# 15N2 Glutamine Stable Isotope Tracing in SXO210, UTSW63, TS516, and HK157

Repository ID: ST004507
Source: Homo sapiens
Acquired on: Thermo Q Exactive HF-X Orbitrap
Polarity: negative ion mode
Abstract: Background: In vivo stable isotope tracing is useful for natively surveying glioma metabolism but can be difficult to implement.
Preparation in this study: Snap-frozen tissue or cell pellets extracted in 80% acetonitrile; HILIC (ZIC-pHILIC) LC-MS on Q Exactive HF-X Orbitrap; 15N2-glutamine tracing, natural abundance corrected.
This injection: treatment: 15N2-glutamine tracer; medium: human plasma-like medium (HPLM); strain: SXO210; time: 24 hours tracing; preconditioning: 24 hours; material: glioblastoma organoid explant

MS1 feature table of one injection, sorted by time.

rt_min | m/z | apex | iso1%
1.35 | 113.061 | 2.4e5 | -
1.35 | 395.389 | 2.1e5 | -
1.35 | 285.134 | 1.8e5 | -
1.35 | 180.034 | 1.6e5 | -
1.35 | 140.986 | 1.4e5 | -
1.37 | 656.446 | 3.2e5 | -
1.37 | 167.038 | 3.1e5 | -
1.37 | 223.064 | 2.3e5 | -
1.37 | 271.119 | 1.8e5 | -
1.39 | 135.942 | 3.1e5 | -
1.39 | 165.015 | 3.0e5 | -
1.39 | 173.949 | 2.1e5 | -
1.39 | 225.080 | 2.0e5 | -
1.41 | 641.427 | 5.5e5 | 39
1.41 | 164.981 | 3.4e5 | -
1.41 | 112.937 | 2.7e5 | -
1.41 | 274.034 | 2.6e5 | -
1.41 | 99.009 | 2.5e5 | -
1.41 | 313.181 | 2.1e5 | -
1.41 | 557.288 | 1.9e5 | -
1.41 | 229.144 | 1.8e5 | -
1.41 | 786.283 | 1.6e5 | -
1.43 | 273.134 | 3.1e5 | -
1.45 | 225.007 | 5.6e5 | -
1.45 | 270.207 | 3.0e5 | -
1.45 | 227.165 | 2.4e5 | -
1.45 | 613.396 | 2.4e5 | -
1.45 | 283.119 | 1.8e5 | -
1.45 | 364.213 | 1.6e5 | -
1.45 | 100.004 | 1.6e5 | -
1.45 | 257.139 | 1.6e5 | -
1.45 | 299.186 | 1.4e5 | -
1.47 | 89.024 | 6.4e5 | -
1.47 | 507.272 | 5.1e5 | -
1.47 | 213.150 | 3.9e5 | -
1.47 | 215.165 | 2.7e5 | -
1.47 | 670.518 | 2.6e5 | -
1.47 | 820.522 | 2.4e5 | -
1.47 | 183.139 | 2.3e5 | -
1.47 | 202.903 | 1.9e5 | -
1.47 | 417.211 | 1.8e5 | -
1.49 | 644.503 | 6.3e5 | 43
1.49 | 616.471 | 5.8e5 | 36
1.49 | 225.272 | 4.6e5 | -
1.49 | 765.568 | 4.3e5 | -
1.49 | 642.487 | 4.0e5 | 53
1.49 | 914.585 | 3.9e5 | -
1.49 | 627.411 | 2.9e5 | -
1.49 | 151.040 | 2.6e5 | -
1.49 | 449.327 | 2.2e5 | -
1.49 | 715.577 | 2.2e5 | -
1.49 | 207.070 | 2.1e5 | -
1.49 | 789.577 | 1.9e5 | -
1.49 | 729.592 | 1.9e5 | -
1.49 | 727.530 | 1.7e5 | -
1.49 | 243.160 | 1.3e5 | -
1.51 | 869.555 | 2.2e5 | 70
1.52 | 253.144 | 6.5e5 | -
1.52 | 146.025 | 5.2e5 | -
1.52 | 215.129 | 3.9e5 | -
1.52 | 169.123 | 2.0e5 | -
1.52 | 787.598 | 1.5e5 | -
1.54 | 209.154 | 5.0e5 | -
1.54 | 187.134 | 3.7e5 | -
1.54 | 236.078 | 3.6e5 | -
1.54 | 257.155 | 3.4e5 | -
1.56 | 88.004 | 4.0e5 | -
1.56 | 599.380 | 2.0e5 | -
1.58 | 910.554 | 4.7e5 | -
1.58 | 150.002 | 4.4e5 | -
1.58 | 343.995 | 1.7e5 | -
1.58 | 483.273 | 1.6e5 | -
1.60 | 911.566 | 6.4e5 | 56
1.60 | 165.058 | 5.9e5 | -
1.60 | 881.519 | 3.1e5 | 48
1.60 | 237.080 | 2.3e5 | -
1.60 | 199.043 | 2.0e5 | -
1.60 | 211.097 | 1.3e5 | -
1.62 | 309.170 | 1.8e5 | -
1.62 | 379.252 | 1.7e5 | -
1.62 | 317.250 | 1.4e5 | -
1.64 | 193.100 | 3.1e5 | -
1.64 | 907.534 | 2.1e5 | -
1.64 | 915.592 | 1.4e5 | -
1.66 | 165.022 | 4.9e5 | -
1.66 | 135.947 | 3.9e5 | -
1.66 | 842.592 | 3.6e5 | -
1.66 | 170.997 | 3.5e5 | -
1.66 | 98.396 | 3.2e5 | -
1.66 | 92.727 | 2.4e5 | -
1.66 | 687.545 | 2.2e5 | -
1.66 | 98.508 | 1.6e5 | -
1.66 | 856.511 | 1.6e5 | -
1.66 | 826.561 | 1.4e5 | -
1.66 | 311.223 | 1.4e5 | -
1.66 | 98.620 | 1.3e5 | -
1.66 | 844.571 | 1.3e5 | -
1.66 | 151.076 | 1.2e5 | -
1.66 | 137.911 | 1.2e5 | -
1.66 | 756.555 | 1.2e5 | -
1.68 | 87.618 | 4.1e5 | -
1.68 | 764.564 | 3.8e5 | -
1.68 | 199.134 | 3.1e5 | -
1.68 | 135.948 | 2.4e5 | -
1.68 | 701.512 | 2.1e5 | -
1.68 | 172.998 | 2.1e5 | -
1.68 | 809.518 | 2.0e5 | -
1.68 | 157.126 | 1.9e5 | -
1.68 | 808.511 | 1.9e5 | -
1.68 | 92.839 | 1.6e5 | -
1.68 | 87.729 | 1.5e5 | -
1.68 | 787.597 | 1.3e5 | -
1.68 | 725.513 | 1.3e5 | -
1.68 | 90.285 | 1.3e5 | -
1.68 | 88.988 | 1.2e5 | -
1.68 | 92.951 | 1.0e5 | -
1.70 | 169.087 | 3.8e5 | -
1.70 | 832.513 | 2.9e5 | -
1.70 | 153.023 | 2.1e5 | -
1.70 | 84.991 | 1.5e5 | -
1.70 | 113.061 | 1.5e5 | -
1.70 | 179.035 | 1.4e5 | -
1.70 | 643.490 | 1.4e5 | -
1.71 | 165.058 | 5.4e5 | -
1.71 | 135.975 | 3.6e5 | -
1.71 | 843.596 | 2.7e5 | -
1.71 | 772.550 | 2.1e5 | -
1.71 | 237.077 | 1.4e5 | -
1.71 | 224.165 | 1.3e5 | -
1.71 | 237.044 | 1.1e5 | -
1.73 | 807.503 | 2.4e5 | -
1.73 | 118.992 | 2.1e5 | -
1.73 | 165.023 | 1.7e5 | -
1.73 | 585.328 | 1.4e5 | -
1.73 | 168.019 | 1.3e5 | -
1.75 | 165.015 | 2.0e5 | -
1.77 | 135.942 | 2.3e5 | -
1.77 | 155.108 | 1.7e5 | -
1.77 | 249.113 | 1.6e5 | -
1.77 | 213.023 | 1.5e5 | -
1.77 | 136.077 | 1.4e5 | -
1.77 | 594.881 | 1.3e5 | -
1.79 | 185.118 | 4.1e5 | -
1.79 | 220.101 | 3.1e5 | -
1.79 | 79.957 | 2.0e5 | -
1.79 | 86.025 | 1.7e5 | -
1.79 | 447.064 | 1.1e5 | -
1.81 | 231.124 | 3.0e5 | -
1.81 | 167.071 | 2.1e5 | -
1.81 | 100.985 | 1.5e5 | -
1.81 | 172.991 | 1.1e5 | -
1.81 | 121.054 | 9.4e4 | -
1.83 | 154.063 | 2.7e5 | -
1.83 | 285.001 | 2.6e5 | -
1.83 | 325.166 | 1.6e5 | -
1.83 | 74.025 | 1.5e5 | -
1.83 | 354.994 | 1.4e5 | -
1.83 | 217.108 | 1.1e5 | -
1.83 | 140.986 | 1.1e5 | -
1.83 | 155.037 | 1.1e5 | -
1.83 | 729.564 | 1.0e5 | -
1.83 | 311.974 | 1.0e5 | -
1.83 | 139.040 | 9.9e4 | -
1.83 | 582.378 | 9.5e4 | -
1.83 | 199.007 | 8.5e4 | -
1.83 | 793.598 | 8.2e4 | -
1.85 | 196.025 | 4.9e5 | -
1.85 | 255.066 | 3.6e5 | -
1.85 | 177.092 | 3.4e5 | -
1.85 | 259.118 | 2.1e5 | -
1.85 | 283.119 | 1.5e5 | -
1.87 | 137.910 | 1.4e5 | -
1.87 | 195.033 | 1.3e5 | -
1.87 | 87.047 | 1.1e5 | -
1.87 | 154.966 | 1.1e5 | -
1.87 | 183.139 | 8.4e4 | -
1.89 | 227.129 | 3.0e5 | -
1.89 | 164.980 | 2.4e5 | -
1.89 | 141.092 | 2.1e5 | -
1.90 | 187.097 | 4.1e5 | -
1.90 | 134.007 | 3.3e5 | -
1.90 | 282.207 | 2.4e5 | -
1.90 | 214.963 | 2.1e5 | -
1.90 | 474.286 | 1.7e5 | -
1.90 | 151.040 | 1.6e5 | -
1.90 | 379.216 | 1.3e5 | -
1.90 | 225.077 | 1.2e5 | -
1.90 | 548.318 | 1.1e5 | -
1.90 | 127.015 | 1.0e5 | -
1.90 | 205.160 | 1.0e5 | -
1.90 | 477.289 | 9.2e4 | -
1.92 | 173.118 | 5.0e5 | -
1.92 | 773.534 | 4.8e5 | -
1.92 | 819.519 | 2.7e5 | 49
1.92 | 183.013 | 2.3e5 | -
1.92 | 771.518 | 1.8e5 | -
1.92 | 353.216 | 1.5e5 | -
1.92 | 327.191 | 1.5e5 | -
1.92 | 198.905 | 1.4e5 | -
1.92 | 330.156 | 1.3e5 | -
1.92 | 253.108 | 1.3e5 | -
1.92 | 153.092 | 1.1e5 | -
1.94 | 165.059 | 5.4e5 | -
1.94 | 135.974 | 3.7e5 | -
1.94 | 752.555 | 2.3e5 | -
1.94 | 321.210 | 2.0e5 | -
1.94 | 187.023 | 1.6e5 | -
1.94 | 300.026 | 1.3e5 | -
1.94 | 142.020 | 1.1e5 | -
1.96 | 378.140 | 4.4e5 | -
1.96 | 106.041 | 4.2e5 | -
1.96 | 175.097 | 4.2e5 | -
1.96 | 117.056 | 2.4e5 | -
1.96 | 135.948 | 2.4e5 | -
1.96 | 795.518 | 1.7e5 | -
1.96 | 171.060 | 1.3e5 | -
1.96 | 323.168 | 1.2e5 | -
1.98 | 163.076 | 4.0e5 | -
1.98 | 201.113 | 3.3e5 | -
1.98 | 117.034 | 3.0e5 | -
1.98 | 215.165 | 2.4e5 | -
1.98 | 284.260 | 2.4e5 | -
1.98 | 95.917 | 2.1e5 | -
1.98 | 355.073 | 1.8e5 | -
1.98 | 243.124 | 1.7e5 | -
1.98 | 311.974 | 1.2e5 | -
1.98 | 845.611 | 1.0e5 | -
2.00 | 143.035 | 4.9e5 | -
2.00 | 270.207 | 3.8e5 | -
2.00 | 229.108 | 3.3e5 | -
2.00 | 79.957 | 3.1e5 | -
2.00 | 151.043 | 2.4e5 | -
2.00 | 197.049 | 2.2e5 | -
2.00 | 457.150 | 1.6e5 | -
2.00 | 397.226 | 1.6e5 | -
2.00 | 208.011 | 1.5e5 | -
2.00 | 138.937 | 1.4e5 | -
2.02 | 125.900 | 4.5e5 | -
2.02 | 217.072 | 3.4e5 | -
2.02 | 267.087 | 2.1e5 | -
2.02 | 257.103 | 2.0e5 | -
2.02 | 111.020 | 1.6e5 | -
2.02 | 151.903 | 1.6e5 | -
2.02 | 339.327 | 1.6e5 | -
2.02 | 189.113 | 1.5e5 | -
2.02 | 329.176 | 1.4e5 | -
2.02 | 548.016 | 1.3e5 | -
2.04 | 304.236 | 3.7e5 | -
2.04 | 135.942 | 2.0e5 | -
2.04 | 306.252 | 1.6e5 | -
2.04 | 715.576 | 1.1e5 | -
2.04 | 417.211 | 1.0e5 | -
2.06 | 79.957 | 3.8e5 | -
2.06 | 158.871 | 3.3e5 | -
2.06 | 241.108 | 2.5e5 | -
2.06 | 225.056 | 2.4e5 | -
2.06 | 217.144 | 2.3e5 | -
2.06 | 379.252 | 2.1e5 | -
2.06 | 255.225 | 1.8e5 | -
2.06 | 201.150 | 1.7e5 | -
2.06 | 275.165 | 1.5e5 | -
2.06 | 99.045 | 1.3e5 | -
2.06 | 460.763 | 1.3e5 | -
2.06 | 463.766 | 1.1e5 | -
2.08 | 284.096 | 2.4e5 | -
2.08 | 297.134 | 2.2e5 | -
2.08 | 267.233 | 1.3e5 | -
2.08 | 297.047 | 1.1e5 | -
2.09 | 159.102 | 4.2e5 | -
2.09 | 151.903 | 1.5e5 | -
2.09 | 271.119 | 1.3e5 | -
2.09 | 817.580 | 1.3e5 | -
2.09 | 277.217 | 1.0e5 | -
2.11 | 358.187 | 6.4e5 | -
2.11 | 213.113 | 3.7e5 | -
2.11 | 256.192 | 1.8e5 | -
2.11 | 254.221 | 1.6e5 | -
2.11 | 700.502 | 1.5e5 | -
2.11 | 141.019 | 8.9e4 | -
2.13 | 200.002 | 4.1e5 | -
2.13 | 277.123 | 4.0e5 | -
2.13 | 135.916 | 3.2e5 | -
2.13 | 137.911 | 1.2e5 | -
2.15 | 93.034 | 4.6e5 | -
2.15 | 333.207 | 2.7e5 | -
2.15 | 164.980 | 2.5e5 | -
2.15 | 154.063 | 2.1e5 | -
2.15 | 181.017 | 1.9e5 | -
2.15 | 127.076 | 1.6e5 | -
2.15 | 175.948 | 1.0e5 | -
2.17 | 177.055 | 5.7e5 | -
2.17 | 129.058 | 2.8e5 | -
2.17 | 115.004 | 2.4e5 | -
2.17 | 173.949 | 2.2e5 | -
2.17 | 210.064 | 1.9e5 | -
2.17 | 844.572 | 1.4e5 | -
2.17 | 793.580 | 1.4e5 | -
2.17 | 137.986 | 1.4e5 | -
2.17 | 285.134 | 1.3e5 | -
2.17 | 819.560 | 1.0e5 | -
2.17 | 820.597 | 8.9e4 | -
2.19 | 190.948 | 5.1e5 | -
2.19 | 154.087 | 2.5e5 | -
2.19 | 256.086 | 2.2e5 | -
2.19 | 206.960 | 2.1e5 | -
2.19 | 716.524 | 2.1e5 | -
2.19 | 473.145 | 1.6e5 | -
2.19 | 155.038 | 1.4e5 | -
2.19 | 141.056 | 1.2e5 | -
2.21 | 185.045 | 5.4e5 | -
2.21 | 262.096 | 4.4e5 | -
2.21 | 320.135 | 2.7e5 | -
2.21 | 199.061 | 2.5e5 | -
2.21 | 160.868 | 2.0e5 | -
2.21 | 155.036 | 1.5e5 | -
2.21 | 267.124 | 1.3e5 | -
2.21 | 847.590 | 1.3e5 | -
2.21 | 248.152 | 1.2e5 | -
2.21 | 225.186 | 1.2e5 | -
2.23 | 307.112 | 4.8e5 | -
2.23 | 227.092 | 3.2e5 | -
2.23 | 240.160 | 2.2e5 | -
2.23 | 435.252 | 2.1e5 | -
2.23 | 149.945 | 2.0e5 | -
2.23 | 258.171 | 1.8e5 | -
2.23 | 80.965 | 1.8e5 | -
2.23 | 225.113 | 1.8e5 | -
2.23 | 113.061 | 1.5e5 | -
2.23 | 330.989 | 1.4e5 | -
2.23 | 437.268 | 9.4e4 | -
2.25 | 459.166 | 4.7e5 | -
2.25 | 409.236 | 3.3e5 | -
2.25 | 269.103 | 3.2e5 | -
2.25 | 225.149 | 2.8e5 | -
2.25 | 203.129 | 2.2e5 | -
2.25 | 165.015 | 2.1e5 | -
2.25 | 573.328 | 1.8e5 | -
2.25 | 127.897 | 1.4e5 | -
2.25 | 100.004 | 1.4e5 | -
2.25 | 183.033 | 1.3e5 | -
2.25 | 183.066 | 1.3e5 | -
2.25 | 273.134 | 1.2e5 | -
2.25 | 127.015 | 1.2e5 | -
2.25 | 203.092 | 1.2e5 | -
2.25 | 121.005 | 1.1e5 | -
2.25 | 295.119 | 1.1e5 | -
2.27 | 462.299 | 6.4e5 | 22
2.27 | 497.167 | 6.2e5 | 27
2.27 | 554.346 | 5.0e5 | 26
2.27 | 163.076 | 4.4e5 | -
2.27 | 264.158 | 4.3e5 | -
2.27 | 149.905 | 4.2e5 | -
2.27 | 184.002 | 3.5e5 | -
2.27 | 181.992 | 3.1e5 | -
2.27 | 225.077 | 2.4e5 | -
2.27 | 197.082 | 2.2e5 | -
2.27 | 184.991 | 2.0e5 | -
2.27 | 151.903 | 1.8e5 | -
2.27 | 342.229 | 1.6e5 | -
2.27 | 257.139 | 1.6e5 | -
2.27 | 242.107 | 1.5e5 | -
2.27 | 179.035 | 1.5e5 | -
2.27 | 215.056 | 1.4e5 | -
2.27 | 582.378 | 1.4e5 | -
2.27 | 141.092 | 1.4e5 | -
2.27 | 559.312 | 1.3e5 | -
2.27 | 153.056 | 1.3e5 | -
2.27 | 237.077 | 1.2e5 | -
2.27 | 253.108 | 1.2e5 | -
2.27 | 259.118 | 1.1e5 | -
2.27 | 211.134 | 1.1e5 | -
2.27 | 788.524 | 1.0e5 | -
2.28 | 199.097 | 5.2e5 | -
2.28 | 242.180 | 4.6e5 | -
2.28 | 110.025 | 4.0e5 | -
2.28 | 351.185 | 3.9e5 | -
2.28 | 242.070 | 2.7e5 | -
2.28 | 500.278 | 2.1e5 | -
2.28 | 234.064 | 2.0e5 | -
2.28 | 289.166 | 1.7e5 | -
2.28 | 229.072 | 1.6e5 | -
2.28 | 243.087 | 1.6e5 | -
2.28 | 213.186 | 1.6e5 | -
2.28 | 155.108 | 1.4e5 | -
2.28 | 215.129 | 1.4e5 | -
2.28 | 242.247 | 1.3e5 | -
2.28 | 154.966 | 1.3e5 | -
2.28 | 341.196 | 1.2e5 | -
2.28 | 142.020 | 1.2e5 | -
2.28 | 132.954 | 1.1e5 | -
2.28 | 97.066 | 1.0e5 | -
2.30 | 475.161 | 5.6e5 | 30
2.30 | 335.223 | 4.9e5 | -
2.30 | 478.294 | 4.1e5 | -
2.30 | 135.916 | 3.4e5 | -
2.30 | 183.102 | 3.3e5 | -
2.30 | 556.326 | 3.3e5 | -
2.30 | 187.134 | 3.2e5 | -
2.30 | 211.097 | 2.6e5 | -
2.30 | 248.008 | 2.1e5 | -
